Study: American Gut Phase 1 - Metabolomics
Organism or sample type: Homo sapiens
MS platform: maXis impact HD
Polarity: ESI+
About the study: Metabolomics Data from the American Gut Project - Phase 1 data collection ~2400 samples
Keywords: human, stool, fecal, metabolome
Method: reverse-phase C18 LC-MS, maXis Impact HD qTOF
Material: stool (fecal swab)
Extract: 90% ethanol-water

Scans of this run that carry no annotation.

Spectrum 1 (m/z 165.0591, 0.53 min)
165.063 100
123.046 13
149.039 8
143.998 6
119.047 6
118.964 5
125.055 5
137.059 4
124.081 4

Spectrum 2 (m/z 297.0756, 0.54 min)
180.014 100
106.997 66
148.042 54
131.015 16
150.056 15
102.037 14
181.017 9
116.071 6
108.994 5
182.007 5
108.001 3
182.028 3

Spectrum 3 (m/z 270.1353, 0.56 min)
211.107 100
212.110 17
254.110 11
165.100 9
210.125 9
141.066 8
183.112 4
192.111 4

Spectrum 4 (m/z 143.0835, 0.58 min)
143.081 100
115.049 16
97.967 11
115.980 7
100.074 6

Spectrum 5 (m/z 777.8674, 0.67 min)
558.885 100
386.986 40
686.807 31
559.886 30
313.931 23
331.940 22
485.837 18
496.839 16
759.858 15
422.808 13
413.963 11
342.058 10
312.936 10
295.913 9
531.900 9
540.870 9
687.787 9
589.524 8
701.954 8
541.882 8
573.502 7
430.980 7
704.807 7
522.856 7
270.149 6
414.980 6
749.082 6
257.932 6

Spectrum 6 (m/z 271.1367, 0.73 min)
254.112 100
211.108 72
212.107 10
255.116 10
141.067 10
183.112 6
170.068 4
193.853 3

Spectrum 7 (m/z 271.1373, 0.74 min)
254.113 100
211.107 91
255.117 21
212.110 11
271.140 11
141.066 10
165.103 9
211.071 7
254.071 5
153.048 3
183.114 3

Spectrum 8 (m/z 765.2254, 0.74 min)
505.123 100
523.133 52
506.122 24
281.047 17
299.051 13
487.115 12
524.143 12
541.143 12
282.054 9
313.031 7
507.122 7
243.110 6
506.164 6
317.062 5
542.148 5
488.136 5
141.115 4
281.087 4
408.034 3
416.909 3
335.075 3
488.108 3

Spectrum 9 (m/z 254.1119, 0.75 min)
254.111 100
211.107 92
195.111 33
98.059 15
212.109 13
141.064 12
167.121 9
236.094 9
136.040 9
226.116 9
140.069 8
165.112 8
239.142 7
123.121 6
86.057 6
126.069 5
195.208 5
141.127 5
208.089 5
165.165 5
176.036 5
210.122 5
137.044 5
235.077 4
166.097 4
183.113 4

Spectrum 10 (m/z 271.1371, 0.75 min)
254.113 100
211.107 92
255.115 16
141.067 11
212.107 9
165.103 9
183.115 7
170.067 6
86.063 4
120.078 3

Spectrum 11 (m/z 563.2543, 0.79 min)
293.124 100
398.362 15
302.998 12
523.925 9
116.072 8
144.051 8
190.989 8
244.106 8
541.891 8
275.088 8
343.077 8
467.113 8
469.572 8
247.065 7
219.061 7
294.131 7
158.929 6
309.033 6
339.089 6
512.883 6
543.971 6
283.121 5
368.964 5
543.275 5

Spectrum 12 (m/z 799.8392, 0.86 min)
799.846 100
777.863 26
558.887 20
796.829 17
386.986 16
295.023 13
485.938 10
527.033 9
623.033 9
348.121 9
713.727 9
230.062 8
352.949 8
415.862 8
540.467 8
607.024 8
192.968 8
295.923 8
386.935 7
541.885 7
606.879 7
706.010 7
708.663 7
496.834 7
190.024 7
731.076 7
278.082 6
441.801 6

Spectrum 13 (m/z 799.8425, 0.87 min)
799.846 100
797.334 12
313.924 9
386.984 8
678.009 8
450.221 8
796.844 7
268.009 7
617.140 6
687.827 6
412.951 6
613.888 6
559.875 6
644.009 6
721.848 6
778.857 6
760.864 6
296.927 5
297.910 5
464.861 5
401.161 5
427.945 5
494.109 5
576.983 5
691.710 5
277.009 5
422.052 5
450.831 5

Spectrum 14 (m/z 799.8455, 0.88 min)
799.838 100
413.973 16
386.979 13
563.870 12
777.866 11
523.145 9
778.869 9
434.491 8
533.173 7
387.991 7
542.897 7
649.896 7
650.965 7
260.997 7
303.030 7
779.874 6
462.017 6
503.811 6
585.416 6
423.818 6
432.967 6
472.057 5
497.849 5
628.842 5
643.067 5
219.097 5
327.930 5
514.197 5

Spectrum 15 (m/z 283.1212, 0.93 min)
283.121 100
152.055 50
144.046 45
265.117 30
122.076 18
246.938 11
145.103 11
266.112 10
197.055 10
185.095 9
154.043 9
207.053 9
248.090 8
170.913 8
137.038 8
149.067 8
95.048 7
109.037 7
175.085 7
273.079 7
166.079 7
222.158 7
257.113 6
265.091 6
125.007 6
140.096 6
154.939 6
220.047 5

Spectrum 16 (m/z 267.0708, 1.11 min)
137.046 100
224.144 11
129.098 10
119.924 10
131.038 7
168.038 7
113.963 7
259.822 5
166.082 5
265.140 5

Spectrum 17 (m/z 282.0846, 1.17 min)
152.056 100
120.078 17
153.056 16
176.993 13
255.024 13
213.126 12
227.206 10
111.080 9
151.877 9
152.083 9
220.110 7
258.079 7
122.113 7
97.100 7
168.151 7
263.905 7
199.146 6
135.027 6
222.157 6
86.057 5
123.109 5
241.005 5
280.110 5
190.094 5

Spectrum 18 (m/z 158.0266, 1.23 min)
158.026 100
106.991 41
124.999 37
116.978 19
113.021 8
115.979 8
133.948 8
117.940 7
134.038 7
134.987 7
135.941 7
113.965 6

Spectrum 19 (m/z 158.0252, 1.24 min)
158.024 100
106.990 35
117.946 13
125.000 11
128.922 9
114.973 8
142.982 8
133.979 8
97.026 7
153.954 7
128.944 7
111.969 6
126.954 6
134.977 6
141.052 6
116.065 5
143.979 5
146.954 5
112.020 5
129.997 5
149.960 4
115.978 4

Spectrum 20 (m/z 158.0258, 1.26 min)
158.026 100
106.990 31
116.977 12
140.025 8
113.064 8
98.061 7
125.002 6
117.933 6
130.085 6
145.985 5
153.956 5
97.969 4
113.031 4
128.950 4

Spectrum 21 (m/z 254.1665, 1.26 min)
195.113 100
196.116 46
238.120 36
167.120 15
152.062 7
164.117 6
197.120 6
190.106 6
237.023 5
234.955 5
155.083 5
225.977 5
154.073 5
237.132 5
239.127 5
125.070 4
126.055 4
194.126 4

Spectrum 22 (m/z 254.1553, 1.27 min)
195.112 100
238.118 31
167.119 16
125.071 7
194.126 6
209.154 5
98.060 5
189.041 4
93.070 4
169.936 4
97.106 4
196.118 3
100.072 3
180.035 3
191.116 3
192.106 3
237.140 3

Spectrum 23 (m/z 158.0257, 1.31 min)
158.025 100
106.989 18
116.073 7
125.000 7
135.097 6
79.055 4
143.011 4
128.952 4
146.955 4
149.010 4
152.993 4
124.975 3

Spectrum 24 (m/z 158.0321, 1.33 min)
125.001 100
106.992 63
113.034 62
116.975 44
112.019 39
143.976 28
114.971 24
135.941 24
153.958 23

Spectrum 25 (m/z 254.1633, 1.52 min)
195.112 100
238.119 45
167.119 35
196.118 17
125.072 14
237.133 9
194.129 8
168.122 5
194.109 4

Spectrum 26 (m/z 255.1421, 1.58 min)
195.111 100
238.118 39
167.119 13
196.115 9
194.130 7
125.069 6
238.055 3
239.119 3

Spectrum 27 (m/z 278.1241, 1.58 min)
216.969 100
278.128 97
237.040 92
254.045 61
227.101 40
245.120 39
186.086 35
194.856 35
258.885 35
217.073 32
242.072 32
262.228 31
176.071 29
271.084 29
193.099 27

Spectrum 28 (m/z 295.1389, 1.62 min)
209.092 100
192.064 56
164.071 51
106.065 28
220.111 25
295.139 21
192.114 13
175.084 11
210.096 11
134.953 10
142.056 10
278.113 9
152.071 7
189.045 7
87.053 6
209.054 6
192.040 6
180.005 5
291.052 5
145.134 5
210.079 5
241.032 5
219.058 5
118.064 5
276.091 4
262.114 4
148.075 4
211.868 4

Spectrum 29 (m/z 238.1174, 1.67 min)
195.113 100
238.118 65
125.071 12
196.119 11
220.951 9
209.055 8
167.994 8
177.102 7
98.063 7
192.002 7
167.116 6
194.120 6
201.923 6
153.095 5
183.905 5
144.096 5
117.069 5
113.072 5
183.087 4
196.921 4
220.112 4
215.065 4
210.119 4
221.092 4
234.061 4

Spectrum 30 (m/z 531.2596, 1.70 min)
277.125 100
278.129 26
529.232 9
138.057 8
132.063 7
346.161 7
241.000 6
429.110 6
438.008 6
455.529 6
189.086 6
293.997 6
199.047 6
319.025 6
428.180 6
325.946 6
356.089 6
510.163 6
245.996 5
420.972 5
171.074 5
243.122 5
385.926 5
208.916 5
261.049 5
398.169 5
348.691 4
359.067 4

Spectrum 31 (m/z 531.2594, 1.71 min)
277.128 100
278.129 11
311.099 9
339.690 9
281.167 8
529.211 8
343.158 7
229.108 7
389.068 7
509.600 6
178.071 6
238.113 6
497.419 6
462.961 6
351.015 6
317.869 5
126.023 5
227.039 5
455.201 5
220.982 5
187.024 4
288.150 4
485.998 4
213.985 4
312.098 4
323.040 4
292.232 4
394.192 4

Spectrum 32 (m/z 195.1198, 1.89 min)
89.060 100
133.085 99
135.043 74
107.039 37
151.094 32
105.062 28
173.045 26
125.068 24
166.103 24
184.956 24
191.003 24
130.063 22
152.955 20
190.975 18

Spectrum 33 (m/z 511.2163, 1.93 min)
238.117 100
255.143 50
229.122 36
195.113 35
286.143 17
155.080 15
380.150 13
268.096 13
241.041 11
283.110 11
278.133 11
127.084 10
236.102 7
476.150 7
142.970 6
132.067 6
282.911 6
287.137 6
329.080 6
357.114 5
467.104 5
347.073 5
381.150 5
226.072 5
229.077 5
254.072 5
311.101 5
330.109 5

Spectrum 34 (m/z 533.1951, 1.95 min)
277.126 100
533.192 20
278.130 19
531.183 4
407.098 3
493.155 3

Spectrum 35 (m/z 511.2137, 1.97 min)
229.117 100
286.137 43
511.210 43
127.084 18
230.118 15
380.156 14
155.081 13
283.111 10
283.093 9
255.143 9
132.070 8
280.012 7
352.164 7
392.081 7
226.085 6
469.106 6
327.101 6
357.187 6
238.122 5
493.205 5
174.043 5
200.074 5
463.421 5
230.069 5
342.969 5
437.090 5
136.065 4
186.966 4

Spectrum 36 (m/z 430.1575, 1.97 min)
430.157 100
281.109 17
315.094 12
122.072 11
167.088 7
128.066 5
253.110 5
122.052 4
206.130 4
123.076 4
372.652 4
205.105 3
283.112 3
316.100 3
388.361 3
109.028 3
124.080 3
317.093 3
428.147 3
203.181 3
271.999 3
398.217 3
173.002 3
177.016 3
314.088 3
351.903 3
369.127 3
383.031 3

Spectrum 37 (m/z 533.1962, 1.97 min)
533.194 100
277.126 42
420.142 27
461.021 9
323.091 9
381.111 7
437.188 7
402.078 7
322.093 6
298.108 6
307.016 6
343.160 6
281.101 6
412.086 6
408.152 6
169.115 6
225.022 6
342.105 6
499.248 6
433.150 5
414.184 5
432.164 5
278.134 5
376.146 5
340.996 5
495.128 5
151.088 5
177.062 5

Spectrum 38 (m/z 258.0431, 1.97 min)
127.051 100
198.018 56
156.007 26
108.045 16
112.055 15
240.125 15
113.021 14
247.986 14
197.105 14
195.122 13
219.996 11
213.040 10
233.932 9
196.105 9
154.028 8
200.022 8
110.022 8
153.062 7
128.047 7
140.021 7
111.011 6
222.016 6
85.082 5
139.007 5
151.059 5

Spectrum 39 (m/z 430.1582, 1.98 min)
430.158 100
281.106 16
315.095 16
122.069 14
314.084 12
253.110 12
154.047 6
371.135 6
167.089 5
369.139 5
137.079 5
282.109 5
329.079 5
139.095 4
411.075 4
115.020 4
147.081 4
149.085 4
115.002 4
203.102 4
389.094 4
142.047 3
242.145 3
428.216 3
203.994 3
204.104 3
422.781 3
204.136 3

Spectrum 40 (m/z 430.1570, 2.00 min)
430.157 100
315.095 13
281.106 12
122.071 8
123.077 8
249.134 6
139.098 5
154.046 5
253.115 4
314.073 4
124.085 4
316.099 4
317.087 4
221.140 3
167.088 3
282.106 3
246.114 3
270.134 3
127.035 3
412.220 2
398.132 2
137.082 2
233.073 2
428.143 2
364.761 2
106.048 2
428.180 2
131.013 2

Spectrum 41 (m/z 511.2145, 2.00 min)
229.117 100
511.207 27
286.135 24
226.081 22
283.100 16
380.156 14
155.082 10
287.150 8
313.102 7
335.098 7
364.129 7
482.009 7
317.172 6
98.035 6
352.170 6
268.118 5
492.495 5
281.059 5
164.069 5
189.082 5
308.162 5
496.171 5
152.997 4
190.085 4
217.095 4
259.014 4
406.879 4
462.953 4

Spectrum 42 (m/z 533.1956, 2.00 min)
533.191 100
420.146 12
250.125 11
272.131 9
415.678 8
320.955 8
196.099 7
139.076 7
220.068 7
237.067 7
277.089 7
232.121 6
408.078 6
427.869 6
150.095 6
306.077 6
413.175 6
277.124 6
464.986 6
110.073 6
154.049 6
380.062 5
447.028 5
251.981 5
373.217 5
486.449 5
363.154 5
130.006 4

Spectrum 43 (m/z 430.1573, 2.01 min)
430.156 100
281.108 14
122.071 12
315.091 12
123.076 10
253.110 9
316.094 4
139.098 3
137.089 3
314.088 3
191.131 2
428.143 2
282.105 2
420.178 2
264.082 2
144.050 2
237.086 2
179.127 2
264.010 2
143.091 2
261.080 2
391.321 2
371.099 2
263.088 2
272.010 2
167.089 1
249.138 1
256.054 1

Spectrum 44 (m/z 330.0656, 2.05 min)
150.058 100
106.996 85
180.015 53
330.069 42
114.052 37
133.031 24
211.983 23
181.017 16
115.019 15
328.170 15
110.100 12
115.061 12
164.075 11
310.078 10
126.056 10
149.100 10
236.071 10
193.005 10
97.049 9
179.978 9
81.020 9
180.086 9
282.054 9
153.062 9
191.034 9
229.053 9
136.073 8
151.061 8

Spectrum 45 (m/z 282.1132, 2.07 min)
123.078 100
124.083 74
110.071 68
282.111 22
253.110 21
144.046 13
221.136 13
254.121 11
111.072 10
137.079 9
175.097 8
125.090 8
125.069 8
204.101 7
179.049 6
247.105 6
182.064 5
121.104 5
133.992 5
136.073 5
261.026 5
152.079 5
157.105 5
163.020 5
151.044 5
177.112 5
250.100 5
82.051 5

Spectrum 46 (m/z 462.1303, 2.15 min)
462.128 100
124.086 81
123.079 45
110.071 41
282.110 38
253.109 19
221.139 15
209.091 10
254.122 9
281.108 8
125.087 7
192.063 6
265.100 4
198.069 4
316.190 4
83.063 4
239.985 4
263.089 4
360.186 3
175.033 3
389.110 3
217.118 3
135.069 3
136.077 3
367.121 3
214.080 3
223.109 3
207.101 3

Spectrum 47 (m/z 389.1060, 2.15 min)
345.116 100
389.104 42
257.053 28
346.119 17
317.114 12
231.072 9
259.062 8
347.111 7
243.137 5
124.087 5
370.127 5
370.178 5
137.031 4
193.095 4
201.086 4
242.093 4
282.113 4
173.094 4
174.043 4
258.052 4
329.171 4
363.054 4
86.094 4
136.045 4
149.104 3
301.062 3
154.053 3
159.076 3

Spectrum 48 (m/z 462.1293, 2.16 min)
462.129 100
124.085 78
282.112 67
123.077 57
110.070 45
253.116 21
221.139 15
254.122 10
164.071 9
223.095 8
106.064 6
459.186 6
174.094 6
250.160 6
247.098 5
249.128 5
129.062 5
76.037 5
214.064 4
286.115 4
347.055 4
344.151 4
220.115 4
83.056 4
258.144 4
442.157 4
242.094 4
126.035 4

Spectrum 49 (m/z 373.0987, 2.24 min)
373.097 100
281.104 30
123.078 19
253.114 12
254.116 10
282.105 9
252.089 9
171.049 8
329.138 7
221.139 6
139.085 5
180.114 5
205.008 5
349.115 5
336.147 4
86.097 4
159.113 4
195.127 4
284.160 4
117.050 4
122.070 4
128.069 4
157.073 4
332.934 4
353.146 4
354.132 4
200.139 4
293.082 4

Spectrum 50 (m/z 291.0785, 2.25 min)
289.090 100
291.081 37
133.022 7
231.084 7
137.094 6
175.081 6
276.185 5
106.062 5
104.048 4
191.029 4
124.086 4
139.100 4
239.082 4
284.122 4
247.084 4
289.135 4
221.065 4
232.086 4
246.075 4
280.020 4
282.123 4
120.084 3
235.107 3
215.134 3
289.031 3
185.079 3
244.063 3

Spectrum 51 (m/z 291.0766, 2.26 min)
289.090 100
291.079 62
124.084 18
203.085 12
231.088 12
251.081 10
176.093 9
83.065 9
177.045 8
151.029 7
276.813 7
104.052 7
137.095 6
218.092 6
270.063 6
187.148 6
192.008 6
84.079 6
228.081 6
229.104 6
267.946 5
132.011 5
132.077 5
200.077 5
221.140 5
175.082 4
249.159 4
207.054 4
